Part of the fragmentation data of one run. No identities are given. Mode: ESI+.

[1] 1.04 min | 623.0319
minor (0-15%): 125.993	247.933	287.947	289.943	290.923	291.938	331.953	349.961	351.959	373.963	413.976	415.971	457.985	478.985	541.008	559.022. moderate (15-50%): 393.969	455.987	475.994	477.989	558.016. major (50-100%): 540.006	623.032.

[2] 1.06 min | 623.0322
minor (0-15%): 269.937	287.948	289.943	290.926	311.947	329.957	331.954	351.958	353.957	373.961	415.971	457.986	478.988	541.008	559.018. moderate (15-50%): 393.969	413.977	455.988	475.993	477.989	558.016. major (50-100%): 540.005	623.032.

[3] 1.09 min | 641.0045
minor (0-15%): 186.078	303.208	393.978	459.981	518.010	526.865	538.006	542.016	601.953	603.031	621.954	622.029. major (50-100%): 602.026.

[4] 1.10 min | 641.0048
minor (0-15%): 347.086	352.941	455.981	457.976	461.760	465.313	503.010	539.017	540.016	553.943	562.007	571.781	581.992	601.905	603.027	617.971	619.957	637.988	641.007. major (50-100%): 602.025.

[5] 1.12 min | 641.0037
minor (0-15%): 298.907	311.945	358.854	419.882	455.988	493.899	524.856	540.013	562.025	581.932	583.012	601.971	603.024	620.960	622.020	631.526. moderate (15-50%): 582.020	641.009. major (50-100%): 602.024.

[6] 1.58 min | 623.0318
minor (0-15%): 269.937	287.948	289.942	290.927	291.938	329.957	331.953	333.949	351.959	352.945	353.955	395.965	413.977	415.971	457.982	478.984	541.008. moderate (15-50%): 393.969	455.987	475.993	477.989	558.016. major (50-100%): 540.006	623.031.

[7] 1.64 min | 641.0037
minor (0-15%): 297.223	407.000	455.987	538.006	540.010	541.016	582.035	603.028	621.813	630.980	641.007. major (50-100%): 602.022.

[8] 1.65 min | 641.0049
minor (0-15%): 268.925	333.216	385.051	393.970	415.926	462.918	518.022	538.026	540.000	582.013	583.012	601.920	603.029	627.963	631.008	637.975. major (50-100%): 602.023.

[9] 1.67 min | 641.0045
minor (0-15%): 270.966	346.923	373.960	415.974	465.126	518.013	538.420	539.002	540.016	541.997	582.021	603.388	617.969	622.042	637.971	641.002. moderate (15-50%): 603.021. major (50-100%): 602.023.

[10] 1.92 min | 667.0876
minor (0-15%): 175.035	372.769	393.952	401.479	414.052	467.724	537.849	561.994	602.018	611.927	623.034	640.921. moderate (15-50%): 539.999. major (50-100%): 622.024.

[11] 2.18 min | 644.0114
minor (0-15%): 146.006	165.978	211.271	257.939	270.015	308.990	371.984	392.897	393.975	394.801	435.984	455.985	470.911	522.009	522.776	540.008	544.843	562.016	563.738	599.962	601.924	601.964	603.021	639.967	641.013. moderate (15-50%): 637.985	644.010. major (50-100%): 602.023.

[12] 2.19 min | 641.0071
minor (0-15%): 228.966	352.968	455.992	478.972	499.992	538.007	582.031	601.938	603.021	611.980	631.509	638.308. moderate (15-50%): 641.008. major (50-100%): 602.023.

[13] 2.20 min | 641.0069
minor (0-15%): 212.934	331.232	371.973	387.083	455.968	477.988	518.010	519.998	521.999	539.996	583.007	604.012	622.047. moderate (15-50%): 582.024	603.030. major (50-100%): 602.020.

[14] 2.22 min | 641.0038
minor (0-15%): 191.956	208.968	316.939	331.211	347.989	352.939	393.987	429.796	455.988	475.992	477.981	562.008	582.024	584.027	619.967	637.977. moderate (15-50%): 540.003	603.027. major (50-100%): 602.020.

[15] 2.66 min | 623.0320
minor (0-15%): 269.936	287.947	289.943	290.928	331.953	333.947	351.961	353.956	373.963	395.966	413.977	415.973	457.983	478.988	541.008	559.018. moderate (15-50%): 393.969	455.986	475.992	477.989	558.016. major (50-100%): 540.006	623.032.

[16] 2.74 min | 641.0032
minor (0-15%): 127.000	266.945	296.995	323.983	333.871	336.962	391.990	395.977	415.953	426.853	436.000	455.982	517.996	520.003	538.027	540.010	562.014	581.977	603.969	631.008	638.987. moderate (15-50%): 603.028	640.995. major (50-100%): 602.023.

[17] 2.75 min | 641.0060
minor (0-15%): 218.076	278.923	299.979	331.969	402.994	432.975	447.164	455.992	487.799	518.006	518.992	540.024	541.992	558.035	562.000	582.022	583.016	601.951	602.658	637.967. moderate (15-50%): 603.027	622.036. major (50-100%): 602.022.

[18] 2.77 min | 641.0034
minor (0-15%): 277.888	305.055	317.994	351.961	367.089	405.119	455.994	457.002	459.958	496.878	517.999	537.147	537.988	540.003	559.955	562.007	601.961	622.036	637.995	641.012. moderate (15-50%): 477.981	582.012	603.024. major (50-100%): 602.026.

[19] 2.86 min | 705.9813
minor (0-15%): 188.924	375.036	398.986	426.826	435.989	437.067	455.982	518.020	524.020	623.044	644.994	645.026	645.999	657.985. moderate (15-50%): 602.022	622.024	705.986. major (50-100%): 644.011.

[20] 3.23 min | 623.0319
minor (0-15%): 125.995	269.937	289.942	291.939	329.956	331.953	333.949	351.958	353.955	395.967	413.976	457.982	478.986	541.008. moderate (15-50%): 393.969	415.971	455.986	475.992	477.988	558.015. major (50-100%): 540.006	623.031.

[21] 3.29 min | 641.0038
minor (0-15%): 169.065	180.014	253.984	358.878	371.127	373.959	393.972	455.974	467.037	474.809	477.980	518.999	537.992	539.997	582.011	622.029	623.040	637.979. moderate (15-50%): 603.017. major (50-100%): 602.023.

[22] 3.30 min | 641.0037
minor (0-15%): 106.996	245.083	274.990	308.992	309.950	310.983	317.081	435.984	454.980	455.996	459.809	499.991	517.991	519.987	538.003	540.011	541.004	580.937	582.031	602.180	630.953. moderate (15-50%): 603.021	622.034	641.009. major (50-100%): 602.023.

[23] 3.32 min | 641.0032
minor (0-15%): 203.113	251.982	288.008	393.959	419.819	422.953	433.795	435.977	450.919	477.056	477.981	518.008	537.999	540.019	543.013	582.018	603.027	622.032	637.973	641.001. major (50-100%): 602.022.

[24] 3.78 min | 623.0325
minor (0-15%): 125.993	287.947	289.941	290.928	291.938	331.953	333.949	351.959	353.954	373.964	395.964	415.971	457.982	478.987	541.009. moderate (15-50%): 393.970	413.975	455.986	475.994	477.988	558.016. major (50-100%): 540.006	623.032.

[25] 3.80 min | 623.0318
minor (0-15%): 269.937	289.941	290.927	291.939	311.948	331.952	333.949	351.959	353.954	395.965	413.977	457.984	478.989	541.010	559.019. moderate (15-50%): 393.969	415.972	455.986	475.993	477.988	558.017. major (50-100%): 540.005	623.032.

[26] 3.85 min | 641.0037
minor (0-15%): 271.955	315.145	341.246	415.985	426.942	427.931	476.003	481.893	489.916	536.958	540.013	542.518	561.997	581.166	583.033	601.939	604.016	622.035. moderate (15-50%): 582.018	603.038	640.995. major (50-100%): 602.024.

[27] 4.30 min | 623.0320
minor (0-15%): 125.994	269.938	287.948	289.942	291.939	331.953	351.960	353.953	373.963	395.963	415.973	457.982	478.988	541.007	559.019. moderate (15-50%): 393.970	413.976	455.987	475.994	477.989	558.015. major (50-100%): 540.005	623.032.

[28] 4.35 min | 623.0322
minor (0-15%): 269.935	289.942	311.948	329.958	331.951	333.946	351.959	353.953	373.961	395.966	413.975	415.971	457.982	478.988	541.008	559.016. moderate (15-50%): 393.969	455.986	475.993	477.988	558.017. major (50-100%): 540.005	623.032.

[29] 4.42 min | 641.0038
minor (0-15%): 176.062	178.027	186.964	214.004	230.940	393.959	439.024	444.707	495.661	518.010	539.998	563.997	603.036. moderate (15-50%): 582.002	601.957. major (50-100%): 602.023.

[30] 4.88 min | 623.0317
minor (0-15%): 245.937	287.949	289.943	291.936	331.952	333.949	351.959	353.954	373.962	415.970	457.982	478.988	541.008	559.016. moderate (15-50%): 393.969	413.975	455.987	475.992	477.988	558.017. major (50-100%): 540.006	623.031.

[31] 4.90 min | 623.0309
minor (0-15%): 269.935	287.947	289.942	290.924	291.939	331.953	351.958	353.954	373.963	415.971	457.982	478.985	541.008	559.024. moderate (15-50%): 393.969	413.974	455.987	475.993	477.988	558.015. major (50-100%): 540.005	623.031.

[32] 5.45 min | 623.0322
minor (0-15%): 269.937	287.946	289.941	290.928	291.937	329.958	331.953	351.961	353.955	373.964	395.963	457.982	478.990	541.010. moderate (15-50%): 393.971	413.976	415.971	455.986	475.992	477.987	558.016. major (50-100%): 540.006	623.033.

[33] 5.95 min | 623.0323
minor (0-15%): 125.994	269.934	287.947	289.942	290.928	291.939	331.952	333.950	351.958	353.954	373.963	395.966	415.970	457.984	478.990	541.009. moderate (15-50%): 393.970	413.976	455.987	475.993	477.989	558.017. major (50-100%): 540.006	623.032.

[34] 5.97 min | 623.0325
minor (0-15%): 287.948	289.943	290.927	291.938	329.957	331.952	351.959	353.957	373.962	391.977	395.969	413.976	457.983	478.986	541.008. moderate (15-50%): 393.967	415.971	455.986	475.992	477.988	558.016. major (50-100%): 540.005	623.031.

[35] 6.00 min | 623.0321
minor (0-15%): 125.994	204.973	245.937	269.936	287.948	289.944	290.927	291.937	329.954	331.952	333.950	351.959	353.955	373.964	391.972	395.966	415.971	457.984	478.986	541.010. moderate (15-50%): 393.971	413.976	455.985	475.993	477.988	558.016. major (50-100%): 540.006	623.032.

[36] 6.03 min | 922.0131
minor (0-15%): 120.092	175.949	178.987	231.021	257.882	440.826	530.178	585.311	642.956	677.989	755.377	797.010. major (50-100%): 922.012.

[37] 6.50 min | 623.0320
minor (0-15%): 125.994	269.935	289.942	291.938	329.958	331.953	351.958	353.956	373.964	416.961	457.983	478.987	541.009	559.021. moderate (15-50%): 393.970	413.977	415.971	455.987	475.993	477.989	558.016. major (50-100%): 540.005	623.032.

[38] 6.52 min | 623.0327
minor (0-15%): 269.935	287.945	289.944	290.926	291.941	329.955	351.959	353.955	373.964	391.973	395.966	415.971	457.983	478.988	541.010	559.019. moderate (15-50%): 331.953	393.970	413.976	455.987	475.993	477.988	558.016. major (50-100%): 540.006	623.032.

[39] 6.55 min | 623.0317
minor (0-15%): 125.995	204.974	269.935	287.949	289.945	290.927	329.959	331.953	333.948	351.957	353.952	395.966	457.979	478.990	541.008. moderate (15-50%): 393.968	413.975	415.971	455.986	475.994	477.989	558.016. major (50-100%): 540.006	623.032.

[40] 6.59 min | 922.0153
minor (0-15%): 160.029	266.149	352.217	394.671	398.293	463.976	541.052	544.854	732.399	790.003. major (50-100%): 922.018.

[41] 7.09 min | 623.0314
minor (0-15%): 269.936	287.945	289.945	290.929	291.938	329.957	331.950	333.948	351.957	353.953	371.969	373.960	391.972	395.963	457.982	478.984	541.007	559.014. moderate (15-50%): 393.970	413.975	415.972	455.986	475.991	477.988	558.017. major (50-100%): 540.005	623.031.

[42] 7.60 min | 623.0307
minor (0-15%): 269.935	287.947	289.942	291.935	329.955	331.953	333.949	351.958	353.955	373.962	395.965	457.984	478.990	541.005. moderate (15-50%): 393.970	413.976	415.971	455.987	475.994	477.988	558.016. major (50-100%): 540.006	623.031.

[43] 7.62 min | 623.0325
minor (0-15%): 125.994	247.933	269.939	274.933	289.942	290.930	291.938	331.952	333.944	351.959	353.951	373.964	391.975	395.965	415.971	416.957	457.978	478.991	541.010	559.022. moderate (15-50%): 393.968	413.977	455.985	475.992	477.988	558.016. major (50-100%): 540.005	623.031.

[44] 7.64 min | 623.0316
minor (0-15%): 125.994	204.976	287.945	289.940	290.927	291.937	292.922	329.955	333.950	351.958	353.955	395.963	415.971	457.982	478.995	541.009. moderate (15-50%): 331.952	393.967	413.976	455.986	475.993	477.986	558.015. major (50-100%): 540.004	623.031.

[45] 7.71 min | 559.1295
minor (0-15%): 100.922	140.065	184.885	223.058	225.043	226.045	227.046	256.259	287.004	301.058	302.043	305.021	307.084	315.186	357.066	359.085	556.527. major (50-100%): 559.132.

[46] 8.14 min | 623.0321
minor (0-15%): 125.995	287.946	289.943	290.926	291.936	329.956	331.954	333.947	351.958	353.954	391.974	395.962	413.977	457.980	478.985	541.008. moderate (15-50%): 393.966	415.973	455.985	475.991	477.989	558.016. major (50-100%): 540.006	623.031.

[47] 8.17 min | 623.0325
minor (0-15%): 125.994	269.936	287.946	289.944	291.937	309.951	331.955	333.949	351.959	352.944	353.955	373.964	395.966	457.983	476.998	478.992	541.012	559.022. moderate (15-50%): 393.971	413.976	415.970	455.985	475.992	477.987	558.016. major (50-100%): 540.006	623.032.

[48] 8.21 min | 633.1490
minor (0-15%): 101.064	140.072	155.077	167.058	197.090	223.063	224.066	225.055	226.049	227.044	255.126	285.021	286.005	287.004	289.003	301.057	305.025	355.064	356.065	359.059	360.032	362.027	375.070	431.080	529.294. moderate (15-50%): 299.060	357.066. major (50-100%): 633.151.

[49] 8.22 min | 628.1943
minor (0-15%): 149.043	223.025	226.044	227.023	267.000	268.987	283.031	297.077	304.026	341.013	360.028	360.991	371.096. moderate (15-50%): 167.058	224.065	281.049	285.009	286.008	300.060	303.020	356.070	357.067	359.028	373.083. major (50-100%): 223.064	225.042	299.060	355.068.

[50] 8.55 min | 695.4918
minor (0-15%): 95.090	97.104	107.088	109.109	111.087	161.102	164.050	167.167	175.054	180.065	190.899	299.241	314.289	324.146	334.942	353.189	355.128	389.345	447.262	523.386	537.467	538.491	552.496	552.532. moderate (15-50%): 123.120	524.472	551.499. major (50-100%): 523.473.

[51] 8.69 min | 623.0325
minor (0-15%): 267.943	269.935	289.942	290.928	331.953	333.948	351.957	353.957	373.963	395.965	415.972	457.987	478.987	541.008. moderate (15-50%): 393.970	413.975	455.986	475.993	477.988	558.015. major (50-100%): 540.006	623.033.

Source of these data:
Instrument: maXis
Run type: blank
Dataset: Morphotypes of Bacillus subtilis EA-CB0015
